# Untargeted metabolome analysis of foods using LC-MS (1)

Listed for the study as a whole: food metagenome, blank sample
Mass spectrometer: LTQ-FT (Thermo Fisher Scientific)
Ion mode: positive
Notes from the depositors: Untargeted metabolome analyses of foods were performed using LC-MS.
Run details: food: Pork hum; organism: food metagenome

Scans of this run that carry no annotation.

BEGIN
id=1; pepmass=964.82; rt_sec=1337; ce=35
# m/z (Th)	rel. int.
620.3163	1000
639.7663	340
919.7241	301
658.5056	217
946.3584	203
865.9427	119
731.5026	58
458.8931	35
END

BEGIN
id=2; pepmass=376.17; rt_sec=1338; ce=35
# m/z (Th)	rel. int.
229.0066	1000
358.2339	313
148.0364	300
263.1227	268
201.0285	124
366.7534	34
183.1029	30
368.4468	27
340.2688	26
354.0193	21
END

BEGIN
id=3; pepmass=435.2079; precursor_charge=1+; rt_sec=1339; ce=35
# m/z (Th)	rel. int.
221.0360	1000
215.0230	890
417.2874	591
187.1656	362
302.1714	222
399.2679	166
202.9165	150
337.2186	133
416.6639	110
273.1443	102
408.8601	99
322.7437	72
405.2564	57
362.2802	56
END

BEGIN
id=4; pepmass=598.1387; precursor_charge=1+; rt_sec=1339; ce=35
# m/z (Th)	rel. int.
462.0945	1000
463.1704	269
444.2429	212
445.2476	72
348.2754	66
464.2170	47
326.9793	40
493.4341	34
309.1813	20
END

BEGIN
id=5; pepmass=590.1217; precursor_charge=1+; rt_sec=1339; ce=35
# m/z (Th)	rel. int.
438.6754	1000
567.8455	410
515.7633	287
501.0588	266
419.5024	222
502.2785	212
582.4012	177
545.6339	154
245.1560	151
572.4849	149
513.4746	135
527.5517	132
439.4297	129
408.1093	107
END

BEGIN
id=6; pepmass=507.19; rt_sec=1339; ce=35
# m/z (Th)	rel. int.
497.7735	1000
498.5378	353
495.3485	352
182.9772	350
447.5294	310
471.2808	235
494.4998	212
480.9707	211
449.0460	205
429.9904	190
489.4301	167
151.8616	161
427.5250	160
482.2522	146
END

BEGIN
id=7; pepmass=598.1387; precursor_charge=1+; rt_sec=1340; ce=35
# m/z (Th)	rel. int.
462.1100	1000
463.1558	438
444.0645	310
445.2217	91
493.5814	63
348.1303	59
330.1655	56
309.0817	52
349.2311	49
581.5954	33
463.9139	26
326.9928	23
END

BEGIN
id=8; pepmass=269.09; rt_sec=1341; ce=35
# m/z (Th)	rel. int.
137.0397	1000
250.9641	169
260.1335	81
261.2764	68
263.1529	63
191.1544	33
241.1716	31
223.2148	31
154.9029	21
END

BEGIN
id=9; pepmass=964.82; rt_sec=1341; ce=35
# m/z (Th)	rel. int.
625.3365	1000
948.4063	462
962.7635	435
836.4271	366
753.3792	348
619.9705	309
END

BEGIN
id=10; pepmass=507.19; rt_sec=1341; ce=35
# m/z (Th)	rel. int.
488.9086	1000
468.6932	968
344.7119	600
498.6707	523
241.2116	502
152.1224	404
158.9295	337
183.2106	277
401.3271	254
END

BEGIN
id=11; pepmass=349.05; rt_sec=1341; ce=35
# m/z (Th)	rel. int.
137.0210	1000
330.2432	580
331.3246	574
340.2274	352
232.9667	312
303.0475	154
312.6669	77
244.1484	68
290.9261	62
260.1785	60
271.0952	47
313.3627	46
292.3212	43
284.1272	41
END

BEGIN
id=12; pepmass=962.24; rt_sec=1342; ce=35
# m/z (Th)	rel. int.
927.4252	1000
368.3156	639
653.2580	464
870.6003	259
434.4874	233
944.9472	189
428.8752	89
660.0272	83
567.6569	46
END

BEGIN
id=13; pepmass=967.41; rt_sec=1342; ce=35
# m/z (Th)	rel. int.
874.1760	1000
902.8488	371
385.6511	258
940.4064	119
805.1671	110
736.7713	98
645.6208	97
584.0225	68
END

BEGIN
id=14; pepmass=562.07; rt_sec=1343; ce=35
# m/z (Th)	rel. int.
550.9310	1000
430.3975	804
552.4695	682
545.5203	491
442.2801	454
256.0394	442
336.3379	440
394.9282	416
544.4667	407
543.2059	385
446.0973	287
508.2701	267
473.1532	219
429.4839	194
END

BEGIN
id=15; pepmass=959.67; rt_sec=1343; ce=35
# m/z (Th)	rel. int.
529.5301	1000
861.1417	774
END

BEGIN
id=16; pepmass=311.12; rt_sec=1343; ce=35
# m/z (Th)	rel. int.
182.0832	1000
213.1491	542
194.9474	340
214.1566	206
164.9648	154
292.9762	105
125.8836	89
136.0154	83
294.1407	79
196.1638	65
288.0124	60
116.0537	48
END

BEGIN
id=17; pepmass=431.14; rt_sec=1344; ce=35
# m/z (Th)	rel. int.
421.6783	1000
369.3502	695
413.1695	640
136.9743	509
419.3795	434
420.0420	396
365.0389	385
425.0641	293
395.4153	286
413.8779	283
391.7923	257
215.1989	254
397.4134	240
391.1876	238
END

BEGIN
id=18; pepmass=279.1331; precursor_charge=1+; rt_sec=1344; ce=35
# m/z (Th)	rel. int.
262.1049	1000
136.1154	419
115.9167	384
204.9219	319
261.2304	154
165.9981	128
166.9125	43
233.0842	40
238.0147	31
215.1591	29
232.1949	27
149.1550	25
267.0953	25
147.0841	24
END

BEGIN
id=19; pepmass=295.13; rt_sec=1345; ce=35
# m/z (Th)	rel. int.
119.9752	1000
277.1599	860
147.9434	776
249.0621	176
260.0545	160
130.0932	95
235.1038	59
278.2267	54
229.1401	46
158.9436	45
286.2134	41
284.3329	38
250.9434	32
164.9964	25
END

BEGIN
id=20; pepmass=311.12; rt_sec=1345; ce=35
# m/z (Th)	rel. int.
181.9711	1000
213.1376	465
165.0482	213
195.0039	197
214.1505	153
125.8507	118
293.0273	97
294.1900	93
196.1053	69
135.9835	44
247.9956	42
97.9207	32
115.9385	28
184.9147	24
END

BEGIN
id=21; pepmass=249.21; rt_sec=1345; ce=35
# m/z (Th)	rel. int.
173.0242	1000
149.9420	493
230.9482	301
114.9292	155
174.9606	140
203.1867	130
116.8677	90
100.8643	50
220.1384	39
118.1116	36
133.0619	31
219.0984	30
114.1440	29
201.0448	29
END

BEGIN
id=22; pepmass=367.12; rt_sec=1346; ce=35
# m/z (Th)	rel. int.
205.0965	1000
286.8812	123
357.2578	110
358.7423	63
325.7114	49
349.2651	49
301.8057	47
228.9840	41
213.2382	31
230.0750	31
331.2879	25
252.9040	22
END

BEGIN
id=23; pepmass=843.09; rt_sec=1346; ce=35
# m/z (Th)	rel. int.
708.0483	1000
447.2035	705
761.5219	533
661.0840	478
744.3153	469
769.7785	376
824.1773	328
367.2586	300
721.2198	246
410.3320	242
742.1963	166
633.8484	136
750.0010	134
481.1569	77
END

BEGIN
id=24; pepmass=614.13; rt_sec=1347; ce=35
# m/z (Th)	rel. int.
463.1579	1000
326.9389	151
596.4072	92
432.3196	29
597.0490	27
499.8389	27
269.0856	26
193.2330	24
END

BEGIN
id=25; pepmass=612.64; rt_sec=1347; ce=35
# m/z (Th)	rel. int.
602.8559	1000
485.0287	529
464.7679	459
576.0428	436
514.3279	323
507.2723	248
355.2338	214
461.3051	207
498.0109	178
341.2382	71
552.3900	69
595.5427	57
END

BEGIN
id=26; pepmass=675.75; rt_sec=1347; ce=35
# m/z (Th)	rel. int.
458.4578	1000
342.2293	1000
561.9551	724
348.4237	560
493.2554	507
639.1441	415
394.2797	311
577.6469	264
541.1837	126
END

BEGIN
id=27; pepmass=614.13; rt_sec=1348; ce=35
# m/z (Th)	rel. int.
463.1077	1000
596.4331	109
326.8788	94
569.5850	39
309.0472	34
595.7059	25
593.4150	23
523.2542	21
END

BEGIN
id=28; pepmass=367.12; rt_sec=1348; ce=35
# m/z (Th)	rel. int.
205.1051	1000
348.9256	367
357.9628	168
276.0906	56
350.2048	31
252.0486	26
END

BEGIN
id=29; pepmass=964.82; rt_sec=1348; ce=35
# m/z (Th)	rel. int.
865.9958	1000
903.1868	666
620.4495	431
809.4302	402
828.8494	247
704.7240	218
636.2225	151
697.1174	113
END

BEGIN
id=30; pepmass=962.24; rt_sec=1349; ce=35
# m/z (Th)	rel. int.
944.7510	1000
912.6365	536
END

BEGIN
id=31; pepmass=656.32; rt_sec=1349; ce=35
# m/z (Th)	rel. int.
557.2740	1000
551.2383	538
460.0692	529
638.1524	440
620.3581	379
330.0349	315
639.2823	245
584.8636	235
524.4529	143
635.8118	118
311.1325	107
612.0543	101
610.6660	96
266.0125	66
END

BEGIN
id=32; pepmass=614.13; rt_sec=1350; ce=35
# m/z (Th)	rel. int.
463.0781	1000
326.9054	135
309.0793	48
596.4241	37
478.2727	23
END

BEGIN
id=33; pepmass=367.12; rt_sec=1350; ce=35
# m/z (Th)	rel. int.
205.0305	1000
348.6880	95
358.3763	67
252.0458	53
357.6832	51
349.3513	41
301.2874	33
308.1533	28
343.2716	23
329.0948	21
344.3849	21
END

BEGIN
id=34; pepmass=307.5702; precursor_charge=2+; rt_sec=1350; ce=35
# m/z (Th)	rel. int.
477.9503	1000
136.9386	466
151.9917	332
327.0053	263
463.0514	256
179.0248	186
289.1261	49
233.0491	49
290.1837	42
298.9435	36
174.9300	30
162.0910	27
319.5786	22
193.0882	20
END

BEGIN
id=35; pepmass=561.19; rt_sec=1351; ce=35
# m/z (Th)	rel. int.
539.4974	1000
548.9410	992
543.1507	865
499.6575	800
549.8380	766
544.3668	715
485.3522	683
461.3473	671
464.2086	607
472.4235	571
552.8833	552
507.5743	520
454.2285	464
260.1033	410
END

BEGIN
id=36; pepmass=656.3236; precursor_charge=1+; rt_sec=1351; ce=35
# m/z (Th)	rel. int.
557.3702	1000
551.4098	823
460.3394	633
638.4610	278
355.2901	221
330.1551	97
442.2678	72
240.0860	55
620.4100	41
474.2594	40
541.0670	40
639.3793	35
533.1656	30
636.1771	27
END

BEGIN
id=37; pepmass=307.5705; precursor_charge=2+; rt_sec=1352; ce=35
# m/z (Th)	rel. int.
478.0755	1000
137.0007	503
151.9240	397
327.0059	377
463.0171	338
179.1164	177
289.0917	109
162.0120	71
372.4498	34
195.0282	27
270.8612	26
290.2276	25
398.4026	24
181.0336	24
END

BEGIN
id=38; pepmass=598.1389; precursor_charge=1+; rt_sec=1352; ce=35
# m/z (Th)	rel. int.
462.0895	1000
444.1351	244
585.8058	92
348.0475	85
463.1567	79
526.0724	39
326.8908	38
586.7369	36
570.8130	24
565.5438	22
330.2416	22
432.7466	20
END

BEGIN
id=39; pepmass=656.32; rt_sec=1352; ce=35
# m/z (Th)	rel. int.
557.4451	1000
460.3574	869
551.3535	657
638.3439	371
330.0855	136
355.3280	136
422.3142	136
523.1026	113
394.2053	81
568.9475	68
226.1891	49
596.3163	45
257.9417	41
406.4916	33
END

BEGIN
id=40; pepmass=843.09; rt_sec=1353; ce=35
# m/z (Th)	rel. int.
464.1591	1000
742.2134	984
575.3870	932
825.3927	727
558.4113	569
660.2891	264
807.3821	121
END

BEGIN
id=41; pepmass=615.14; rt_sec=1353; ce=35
# m/z (Th)	rel. int.
463.1147	1000
464.1998	246
326.8188	96
596.4135	45
309.9420	34
309.0188	32
END

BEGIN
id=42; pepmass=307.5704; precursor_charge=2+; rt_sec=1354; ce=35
# m/z (Th)	rel. int.
478.0034	1000
136.9244	484
152.0198	352
463.0260	252
327.0307	178
372.1516	96
289.1686	68
178.9908	65
231.9722	32
365.5066	26
264.9881	22
486.2116	21
END

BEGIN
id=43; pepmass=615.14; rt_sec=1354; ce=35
# m/z (Th)	rel. int.
463.0344	1000
464.1368	386
326.9005	155
596.4020	75
327.8794	41
478.0267	39
597.2604	25
END

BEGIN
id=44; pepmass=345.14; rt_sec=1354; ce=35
# m/z (Th)	rel. int.
183.0006	1000
291.9467	388
334.1128	373
327.0569	321
232.2255	263
164.9549	246
313.1962	241
200.9249	196
336.3771	180
230.0685	160
212.9725	151
317.2382	138
210.1264	116
254.9484	95
END

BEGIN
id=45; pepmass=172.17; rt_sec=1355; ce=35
# m/z (Th)	rel. int.
130.9393	1000
154.0003	982
126.0362	646
112.9789	509
155.1226	262
163.0278	241
136.9165	167
144.0384	121
110.0212	99
135.9848	78
127.1398	77
114.0480	53
80.0044	39
END

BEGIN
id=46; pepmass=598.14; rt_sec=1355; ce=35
# m/z (Th)	rel. int.
462.0716	1000
444.1133	511
541.4774	212
526.2562	202
404.1707	127
309.0281	123
463.3458	103
554.2141	79
314.7702	47
514.1368	43
493.1226	25
END

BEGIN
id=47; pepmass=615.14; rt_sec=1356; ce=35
# m/z (Th)	rel. int.
463.0840	1000
464.0734	493
596.3823	71
326.6931	59
556.5705	46
309.0284	39
327.8803	35
597.1277	28
534.9350	27
479.1502	20
END

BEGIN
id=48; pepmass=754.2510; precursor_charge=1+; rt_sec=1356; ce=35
# m/z (Th)	rel. int.
736.2632	1000
589.2681	515
625.2163	382
718.3896	315
607.4380	112
423.3141	59
460.2277	56
538.3806	54
294.9858	49
442.3604	48
590.4070	34
701.4374	23
553.3979	21
633.1873	21
END

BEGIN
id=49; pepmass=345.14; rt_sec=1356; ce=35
# m/z (Th)	rel. int.
182.9327	1000
327.1136	339
328.2585	293
331.2191	267
164.9240	218
337.8099	214
211.2156	195
256.0990	166
224.0718	151
333.7632	141
245.1510	117
315.1919	103
310.0452	100
291.1659	94
END

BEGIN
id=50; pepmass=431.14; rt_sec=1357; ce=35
# m/z (Th)	rel. int.
413.3177	1000
136.8655	780
421.8808	632
394.7984	563
215.1556	337
357.3566	209
354.9433	183
367.1062	179
412.3371	170
422.5198	164
385.2163	163
380.3102	149
201.1099	140
356.6732	134
END

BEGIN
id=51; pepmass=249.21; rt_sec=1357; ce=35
# m/z (Th)	rel. int.
172.9641	1000
150.0031	773
231.0363	320
203.0671	205
174.8982	133
116.9058	82
233.8660	65
240.1436	53
193.2330	47
219.7807	46
242.7785	43
201.0273	38
132.9685	29
190.8385	27
END

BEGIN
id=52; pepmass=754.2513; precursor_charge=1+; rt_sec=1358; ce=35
# m/z (Th)	rel. int.
736.2597	1000
589.2454	702
625.1141	399
718.1870	196
571.3040	122
295.0031	75
607.1398	71
572.1611	67
719.1040	65
554.1996	64
705.2463	60
460.1380	56
502.9783	48
423.1275	48
END

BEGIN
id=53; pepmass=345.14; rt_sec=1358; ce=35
# m/z (Th)	rel. int.
182.9307	1000
338.9307	786
117.8604	356
167.2071	285
146.8364	212
327.3634	109
END

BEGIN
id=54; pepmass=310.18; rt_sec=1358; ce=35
# m/z (Th)	rel. int.
213.0610	1000
194.9211	463
125.9091	192
115.9156	65
292.1577	42
98.0061	35
END

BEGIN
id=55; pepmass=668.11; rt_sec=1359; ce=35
# m/z (Th)	rel. int.
533.1834	1000
435.2274	809
570.2040	794
564.0247	490
515.0482	361
307.1119	354
375.2657	280
434.5272	276
487.5387	240
471.0234	117
649.9594	105
614.0906	83
382.4705	50
END

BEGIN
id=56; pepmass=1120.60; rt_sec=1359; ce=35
# m/z (Th)	rel. int.
870.9475	1000
1102.6256	537
964.3304	471
646.2536	382
778.3431	258
END

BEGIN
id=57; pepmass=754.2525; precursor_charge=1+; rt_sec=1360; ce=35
# m/z (Th)	rel. int.
736.2288	1000
589.2535	425
625.2982	335
571.2568	174
460.1237	151
718.2348	148
538.3917	110
678.0931	74
700.2292	74
295.2576	73
608.2391	67
737.2844	57
277.3198	54
607.4260	45
END

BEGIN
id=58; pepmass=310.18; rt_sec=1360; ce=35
# m/z (Th)	rel. int.
213.0748	1000
194.9897	474
125.9190	99
292.1239	78
167.2157	64
115.9866	56
240.9233	44
151.1110	37
END

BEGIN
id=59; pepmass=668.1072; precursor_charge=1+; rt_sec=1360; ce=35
# m/z (Th)	rel. int.
570.2468	1000
435.0381	856
533.1389	441
515.0985	400
650.0252	364
306.9801	231
289.0384	81
655.4932	74
659.0007	65
632.2096	58
621.7630	51
497.1805	50
517.1735	47
651.4749	45
END

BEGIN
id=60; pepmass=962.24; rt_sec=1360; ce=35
# m/z (Th)	rel. int.
614.3153	1000
899.7985	308
912.2244	266
330.1667	230
793.1832	183
499.6960	155
945.9097	149
END
